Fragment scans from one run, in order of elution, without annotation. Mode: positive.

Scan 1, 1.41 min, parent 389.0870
over 15%: [162.0548, 190.0512, 256.0503, 264.0186, 282.0277, 300.0382]
up to 15%: [163.0588, 204.0669, 208.0604, 210.0445, 220.0269, 230.0415, 236.0346, 238.0386, 246.0061, 254.0360, 283.0327, 284.0319]

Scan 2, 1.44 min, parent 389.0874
over 15%: [162.0544, 190.0509, 264.0182, 282.0283, 300.0359]
up to 15%: [163.0607, 204.0652, 208.0617, 210.0405, 220.0293, 230.0409, 238.0386, 246.0061, 254.0344, 256.0468, 283.0358, 288.0161, 306.0379]

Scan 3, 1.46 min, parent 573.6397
over 15%: [162.0546, 190.0498, 208.0605, 264.0171, 282.0291, 300.0401, 370.1133, 392.0971, 408.0604, 426.0724, 427.0739, 444.0801]
up to 15%: [145.0489, 209.0634, 246.0007, 283.0317, 409.0647, 445.0825]

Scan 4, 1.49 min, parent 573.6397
over 15%: [162.0551, 190.0495, 208.0596, 264.0171, 282.0293, 370.1122, 408.0601, 426.0716, 427.0755, 444.0832]
up to 15%: [163.0569, 209.0660, 246.0053, 283.0253, 300.0396, 392.0960, 409.0652, 445.0836]

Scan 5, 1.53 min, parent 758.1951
over 15%: [208.0595, 370.1139, 392.0948]
up to 15%: [145.0508, 162.0541, 190.0511, 209.0647, 230.0398, 250.0718, 352.1012, 371.1153, 393.0972, 394.0723, 394.1033, 408.0689, 426.0671, 427.0765, 444.0821]

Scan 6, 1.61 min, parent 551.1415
over 15%: [162.0561, 190.0499, 208.0613, 392.0952]
up to 15%: [127.0398, 163.0557, 209.0646, 334.0905, 335.0956, 352.1021, 374.0751, 389.0893, 393.0994]

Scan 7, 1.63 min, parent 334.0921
over 15%: [130.0655, 146.0601, 149.0617, 162.0550]
up to 15%: [105.0327, 163.0573, 176.0695]

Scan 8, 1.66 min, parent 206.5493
over 15%: [134.0595, 144.0438, 162.0547]
up to 15%: [116.0485, 130.0646, 145.0480, 148.0363]

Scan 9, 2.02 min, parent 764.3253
over 15%: [177.0544, 265.1542, 266.1596, 438.1228, 519.1514]
up to 15%: [89.1083, 130.0672, 145.0259, 178.0535, 248.1266, 249.1346, 265.0738, 265.0955, 267.1633, 279.0755, 399.0789, 520.1578, 538.1252]

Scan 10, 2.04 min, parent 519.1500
over 15%: [130.0650, 176.0707]
up to 15%: [131.0682, 177.0718, 182.0329, 191.0383, 200.0439, 270.0660, 279.0741, 320.1132, 338.1228, 347.0923, 357.0944, 360.1051, 394.0806, 399.0815, 438.1259, 519.1499]

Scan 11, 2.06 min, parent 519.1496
over 15%: [130.0650, 176.0705]
up to 15%: [131.0676, 132.0760, 177.0732, 182.0319, 191.0370, 200.0443, 270.0678, 279.0721, 320.1134, 338.1239, 347.0956, 360.1050, 394.0815, 399.0835, 438.1226, 519.1498]

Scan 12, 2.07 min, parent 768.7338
over 15%: [438.1245, 519.1487, 519.6528, 520.1532]
up to 15%: [130.0667, 149.0626, 177.0529, 265.1554, 266.1563, 270.0682, 279.0733, 357.0953, 394.0824, 439.1276, 520.6556, 521.1394, 538.1345, 539.1284]

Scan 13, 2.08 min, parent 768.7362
over 15%: [438.1238, 519.1485, 519.6534]
up to 15%: [130.0629, 177.0559, 182.0359, 265.1532, 270.0674, 279.0727, 351.0940, 357.0963, 399.0802, 439.1189, 519.0940, 520.1533, 520.6453, 522.1577, 538.1260]

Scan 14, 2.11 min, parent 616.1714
over 15%: [413.9768, 454.1151, 455.9914, 475.9905, 477.9902, 535.1430, 536.1430, 540.0070, 558.0236]

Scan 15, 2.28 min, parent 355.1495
over 15%: [130.0649, 176.0699]
up to 15%: [131.0687, 136.0623, 146.0600, 163.0380, 220.1191]

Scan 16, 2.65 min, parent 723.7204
over 15%: [357.0967, 423.1155, 489.1389, 490.1398, 508.1107]
up to 15%: [130.0676, 264.0668, 316.0513, 337.1057, 394.0807, 424.1109, 425.1207, 492.1432, 509.1148, 622.0298]

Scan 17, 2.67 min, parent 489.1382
over 15%: [130.0650, 172.0758]
up to 15%: [131.0684, 144.0809, 176.0722, 226.0844, 262.1070, 268.0484, 291.0393, 316.0500, 317.0825, 320.1115, 338.1234, 360.1055, 380.1334, 394.0792, 423.1186, 434.1425]

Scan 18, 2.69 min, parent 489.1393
over 15%: [130.0650, 172.0757]
up to 15%: [131.0695, 144.0815, 176.0702, 226.0887, 244.0963, 262.1091, 264.0663, 268.0488, 316.0495, 320.1145, 338.1231, 357.0948, 360.1049, 380.1310, 394.0814, 423.1209]

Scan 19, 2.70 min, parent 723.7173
over 15%: [357.0979, 423.1171, 489.1383, 490.1445, 508.1148]
up to 15%: [130.0651, 270.0766, 394.0792, 395.0905, 424.1225, 509.1152, 622.0326]

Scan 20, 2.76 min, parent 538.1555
over 15%: [376.0999, 377.1057, 379.1045, 538.1531]
up to 15%: [194.0406, 212.0537, 361.0798]

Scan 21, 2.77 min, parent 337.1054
over 15%: [130.0654, 131.0692, 145.0284, 146.0604, 177.0553]
up to 15%: [117.0350, 128.0515, 146.0312, 147.0613, 176.0342, 176.0721, 337.1043]

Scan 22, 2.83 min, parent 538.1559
over 15%: [376.1000, 377.1031, 538.1527]
up to 15%: [358.0865, 378.1076]

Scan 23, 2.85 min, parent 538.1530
over 15%: [376.0994, 377.1029, 538.1530]
up to 15%: [358.0869, 378.1032]

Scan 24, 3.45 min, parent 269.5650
over 15%: [130.0648]
up to 15%: [98.9752, 110.9759, 116.9858, 128.9858, 131.0691, 134.9971, 146.9968, 158.9967, 161.0135, 170.9956, 177.0084, 189.0069, 201.0064, 219.0172, 237.0293, 246.0424, 268.0502]

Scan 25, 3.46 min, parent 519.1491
over 15%: [130.0651, 176.0688, 320.1129, 360.1051]
up to 15%: [127.0386, 131.0677, 172.0764, 173.0788, 177.0557, 185.0432, 203.0541, 218.0818, 274.1084, 292.0450, 292.1170, 302.1009, 342.0950, 361.1085]

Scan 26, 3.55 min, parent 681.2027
over 15%: [130.0653, 320.1133, 504.1455, 522.1598, 523.1631]
up to 15%: [127.0393, 162.0559, 172.0756, 176.0697, 190.0499, 274.1086, 292.1159, 293.1219, 302.1020, 321.1187, 510.1358, 519.1467, 622.0245]

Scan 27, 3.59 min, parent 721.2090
over 15%: [162.0551, 190.0502, 208.0609, 316.0815, 334.0915, 352.1038]
up to 15%: [109.0280, 127.0397, 163.0588, 191.0527, 209.0620, 262.0702, 270.0748, 280.0819, 298.0705, 317.0877, 335.0965, 478.1343]

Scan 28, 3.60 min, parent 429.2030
over 15%: [218.0810, 234.0776, 246.0755, 259.0963, 288.1216, 305.1472]
up to 15%: [130.0688, 131.0493, 136.0739, 154.0871, 185.0238, 186.0549, 196.0398, 217.0509, 260.1019, 287.0461, 289.1230, 429.2033]

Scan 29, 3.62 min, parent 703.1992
over 15%: [162.0551, 190.0498, 208.0600, 334.0933]
up to 15%: [109.0290, 163.0583, 191.0519, 207.0654, 209.0603, 250.0678, 262.0719, 270.0777, 280.0791, 316.0822, 335.1000, 352.1013, 667.1693, 703.1966]

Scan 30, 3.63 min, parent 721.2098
over 15%: [162.0548, 190.0506, 191.0530, 208.0606, 316.0813, 334.0916, 352.1027]
up to 15%: [109.0286, 127.0386, 163.0580, 209.0602, 270.0757, 280.0817, 298.0713, 317.0858, 335.0970, 353.1037, 478.1307]

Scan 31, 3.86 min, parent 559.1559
over 15%: [162.0549, 190.0494, 208.0605]
up to 15%: [109.0269, 127.0391, 130.0658, 163.0579, 177.0562, 191.0536, 209.0679, 262.0726, 270.0745, 280.0817, 316.0826, 334.0988, 337.1080, 352.0978, 557.2475]

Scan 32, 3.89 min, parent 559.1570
over 15%: [162.0551, 190.0505, 208.0600]
up to 15%: [109.0286, 127.0378, 163.0565, 177.0551, 191.0520, 207.0604, 209.0593, 262.0667, 270.0793, 316.0838, 334.0938, 352.1014]

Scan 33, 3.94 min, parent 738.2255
over 15%: [207.0648, 208.0676]
up to 15%: [147.0430, 162.0540, 175.0390, 177.0571, 181.0489, 190.0497, 209.0677, 222.0782, 231.0664, 297.0771, 298.0780, 315.0868, 334.0936, 351.1070, 352.1061, 369.1209]

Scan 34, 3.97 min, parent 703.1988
over 15%: [162.0547, 190.0500, 207.0668, 208.0598, 316.0796, 334.0896]
up to 15%: [127.0392, 163.0580, 177.0526, 191.0526, 262.0642, 280.0863, 298.0713, 317.0905, 335.0906, 352.1037, 353.1059, 703.2049]

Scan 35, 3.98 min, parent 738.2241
over 15%: [162.0548, 190.0510, 207.0649, 208.0654]
up to 15%: [109.0307, 127.0392, 147.0446, 163.0582, 175.0404, 177.0527, 191.0512, 209.0660, 315.0860, 316.0829, 334.0999, 351.1079, 352.1063, 369.1206]

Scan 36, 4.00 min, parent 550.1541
over 15%: [162.0548, 181.0491, 182.0523, 207.0663]
up to 15%: [120.0834, 147.0462, 175.0413, 177.0564, 208.0597, 306.0435, 325.0960]

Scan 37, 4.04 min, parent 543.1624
over 15%: [146.0599, 174.0556]
up to 15%: [127.0368, 147.0575, 162.0549, 177.0579, 190.0500, 192.0642, 207.0636, 245.0663, 318.0950]

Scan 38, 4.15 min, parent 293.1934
over 15%: [72.0817, 212.0953, 230.1063, 248.1164]
up to 15%: [133.0173, 171.0724, 175.0662, 189.0784, 193.0733, 193.1222, 194.0844, 202.1268, 207.0897, 211.1286, 231.1097, 239.1054, 249.1199, 257.1190]

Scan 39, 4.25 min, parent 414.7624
over 15%: [145.0273, 146.0316, 147.0442, 148.0474, 177.0544, 178.0579, 325.1046]
up to 15%: [117.0350, 119.0480, 149.0589, 167.0691, 179.0617, 235.1447, 236.1504, 265.1534, 266.1555, 293.0826, 307.0955]

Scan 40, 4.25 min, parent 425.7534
over 15%: [145.0291, 163.0390, 177.0554]
up to 15%: [89.0611, 135.0387, 146.0313, 147.0406, 149.0585, 164.0454, 178.0594, 234.1103, 248.1259, 251.1370, 265.1531]

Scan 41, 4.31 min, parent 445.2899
over 15%: [145.0273, 146.0306, 177.0541, 178.0579]
up to 15%: [117.0338, 130.0651, 133.0831, 147.0383, 149.0592, 179.0604, 265.1537, 266.1585]

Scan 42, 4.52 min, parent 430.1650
over 15%: [147.0441, 177.0569, 218.1162, 430.1656]

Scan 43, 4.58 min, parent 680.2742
over 15%: [177.0549, 460.1755, 460.6764, 461.1801]
up to 15%: [130.0636, 131.0476, 178.0615, 207.0625, 248.1295, 265.1533, 353.2596, 461.6777, 463.1783, 464.1959, 497.1652, 505.1595, 515.1661, 677.3455]

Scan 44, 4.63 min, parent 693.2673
over 15%: [121.0288, 145.0284, 147.0443, 177.0543, 235.1448, 265.1551, 411.1887]
up to 15%: [139.0319, 175.0393, 177.1298, 178.0560, 190.0521, 207.0630, 208.0598, 337.1085, 353.2724, 477.2074, 547.2346]

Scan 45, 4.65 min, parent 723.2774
over 15%: [177.0545, 265.1549]
up to 15%: [121.0281, 139.0362, 145.0280, 146.0293, 178.0584, 207.0670, 248.1278, 265.0721, 266.1567, 283.0814, 291.1332, 441.2034, 442.2050, 547.2288, 548.2432, 723.2773]

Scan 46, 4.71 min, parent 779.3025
over 15%: [147.0444, 177.0548, 207.0652, 235.1442, 265.1548, 411.1920, 633.2630]
up to 15%: [145.0284, 175.0386, 178.0584, 208.0693, 236.1466, 266.1602, 351.1077, 369.1175, 412.1950, 634.2673, 779.3020]

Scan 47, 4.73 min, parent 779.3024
over 15%: [147.0444, 177.0550, 207.0652, 235.1433, 265.1541, 411.1918, 603.2552]
up to 15%: [145.0283, 175.0401, 178.0580, 208.0677, 351.1079, 369.1173, 412.1950, 441.2013, 604.2578, 633.2654, 779.3035]

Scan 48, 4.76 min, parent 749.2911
over 15%: [147.0435, 177.0547, 265.1550, 441.2059]
up to 15%: [145.0273, 148.0486, 178.0581, 207.0638, 235.1443, 248.1322, 266.1580, 291.0813, 309.0957, 411.1903, 442.2084, 573.2543, 603.2582, 749.2887]

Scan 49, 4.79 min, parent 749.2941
over 15%: [147.0439, 177.0543, 178.0579, 207.0642, 265.1531]
up to 15%: [145.0275, 208.0712, 235.1442, 266.1570, 291.1323, 321.1003, 411.1785, 441.2029, 442.2025, 573.2435, 749.2955]

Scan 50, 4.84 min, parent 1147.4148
over 15%: [177.0546, 207.0650, 235.1451, 265.1551, 411.1931, 412.1944]
up to 15%: [147.0433, 175.0380, 208.0676, 236.1448, 261.1227, 266.1580, 369.1183, 413.2006, 441.2071, 779.3027, 941.3614, 1147.4148]

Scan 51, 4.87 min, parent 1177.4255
over 15%: [177.0543, 207.0654, 265.1547, 441.2026, 442.2061]
up to 15%: [145.0287, 175.0389, 178.0582, 208.0681, 266.1591, 291.1332, 369.1154, 443.2090, 633.2637, 809.3135, 810.3181, 971.3665, 1177.4268]

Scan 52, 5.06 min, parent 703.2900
over 15%: [131.0486, 147.0436, 177.0547, 235.1439, 265.1562, 411.1920]
up to 15%: [145.0277, 149.0613, 178.0602, 207.0661, 266.1634, 275.0927, 412.1996, 558.2626, 703.2877]

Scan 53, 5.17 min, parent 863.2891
over 15%: [130.0651, 207.0646]
up to 15%: [172.0761, 175.0388, 177.0566, 208.0670, 320.1146, 351.1073, 369.1171, 370.1206, 477.1720, 519.1767]

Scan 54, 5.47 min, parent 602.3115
over 15%: [242.1210, 344.1405, 455.2579, 456.2625]
up to 15%: [137.1331, 231.0438, 249.2229, 277.2176, 295.2300, 335.2028, 345.1457, 352.2315, 370.2432, 455.1914, 457.2562, 527.2776, 528.2784, 602.3111]

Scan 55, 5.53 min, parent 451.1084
over 15%: [145.0286, 177.0544, 287.0424]
up to 15%: [117.0350, 146.0342, 149.0595, 158.9983, 177.0058, 178.0585, 201.0084, 205.0381, 219.0177, 243.0175, 261.0305, 269.0336, 395.0655, 419.0639, 437.0759]

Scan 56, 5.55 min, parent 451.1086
over 15%: [145.0295, 177.0056, 177.0545, 287.0456]
up to 15%: [117.0333, 146.0321, 149.0613, 158.9995, 169.0492, 178.0578, 195.0168, 205.0389, 219.0191, 243.0200, 261.0268, 377.0494, 419.0592, 437.0815]

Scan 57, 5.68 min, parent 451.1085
over 15%: [145.0283, 177.0100, 177.0551, 261.0272, 287.0424]
up to 15%: [109.0293, 117.0353, 146.0320, 149.0576, 158.9956, 169.0488, 178.0545, 195.0195, 205.0373, 219.0175, 269.0330, 395.0672, 419.0615]

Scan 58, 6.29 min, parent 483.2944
over 15%: [184.0724, 483.2931]
up to 15%: [371.2035]

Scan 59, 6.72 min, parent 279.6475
over 15%: [86.0975, 104.1084, 124.9999, 172.9531, 184.0735, 190.9620, 198.9683, 216.9795, 240.1011]
up to 15%: [112.9914, 131.0018, 136.9321, 139.0302, 149.0132, 154.9413, 162.9489, 180.9579, 181.0248]

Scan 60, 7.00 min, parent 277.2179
over 15%: [104.1084, 124.9996, 131.0016, 139.0325, 149.0133, 154.9424, 162.9478, 180.9570, 184.0740, 190.9626, 198.9693, 216.9792, 228.9788, 247.1207]
up to 15%: [112.9901, 118.9218, 136.9305, 172.9537]

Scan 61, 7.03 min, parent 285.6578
over 15%: [104.1069, 112.9898, 125.0000, 131.0028, 136.9305, 149.0117, 154.9418, 172.9552, 184.0724, 198.9667, 216.9780, 228.9788]
up to 15%: [139.0305, 162.9435, 180.9574, 190.9608, 210.9672, 247.1205]

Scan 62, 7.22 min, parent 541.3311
over 15%: [104.1078, 485.2653, 539.3201]
up to 15%: [86.0978, 146.9826, 177.0116, 184.0739, 240.1013, 293.0528, 337.2081, 339.2908, 475.2200, 486.2680, 504.3389, 505.3443, 511.7908, 538.8138, 541.3261]

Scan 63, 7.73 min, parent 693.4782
over 15%: [693.4785]
up to 15%: [184.0723, 513.3617, 637.3448]

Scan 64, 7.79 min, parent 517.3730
over 15%: [184.0743, 517.3721]
up to 15%: [104.1067]

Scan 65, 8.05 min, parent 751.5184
over 15%: [751.5201]
up to 15%: [133.0869, 165.0920, 247.2119, 291.2322]

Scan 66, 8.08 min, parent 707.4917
over 15%: [707.4944]
up to 15%: [184.0741, 291.2325, 365.1104]

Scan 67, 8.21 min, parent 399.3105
over 15%: [175.0159, 399.3090]
up to 15%: [133.9726, 231.0744, 311.2987]

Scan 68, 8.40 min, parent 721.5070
over 15%: [721.5104]
up to 15%: [184.0727, 365.1035]

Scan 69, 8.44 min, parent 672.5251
over 15%: [133.0856, 177.1132, 459.2827, 575.4993]

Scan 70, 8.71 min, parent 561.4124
over 15%: [559.4198]
up to 15%: [229.1437, 467.3770]

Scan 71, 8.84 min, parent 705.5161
over 15%: [365.1070, 705.5142]
up to 15%: [203.0540, 561.4916, 562.4945, 577.5172]

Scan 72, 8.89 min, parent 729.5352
over 15%: [184.0733, 587.5037, 588.5054, 603.5383, 604.5419]
up to 15%: [95.0882, 123.1165, 183.0417, 185.0794, 263.2350, 328.3266, 341.3065, 342.3119, 365.1057, 589.5086, 601.5093, 605.5477]

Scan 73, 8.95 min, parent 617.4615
over 15%: [475.9956, 477.9897, 540.0076, 558.0184, 617.4621]
up to 15%: [287.9462, 311.9482, 329.9650, 331.9572, 351.9586, 352.9454, 373.9685, 393.9725, 395.9695, 413.9780, 415.9724, 455.9862, 457.9887]

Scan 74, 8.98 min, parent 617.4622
over 15%: [475.9947, 477.9911, 540.0095, 558.0177, 617.4614]
up to 15%: [269.9318, 289.9468, 331.9550, 333.9508, 349.9625, 351.9612, 352.9414, 353.9569, 393.9707, 413.9784, 415.9724, 455.9910, 457.9850]

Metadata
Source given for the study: food metagenome
Instrument: maXis
Preparation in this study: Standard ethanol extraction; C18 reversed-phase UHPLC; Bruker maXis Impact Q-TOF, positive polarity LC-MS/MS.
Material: corn
Treatment: raw
Extract: ethanol
Method: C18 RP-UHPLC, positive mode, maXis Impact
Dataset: GFOP - Food - Plate12 fruit vegetable
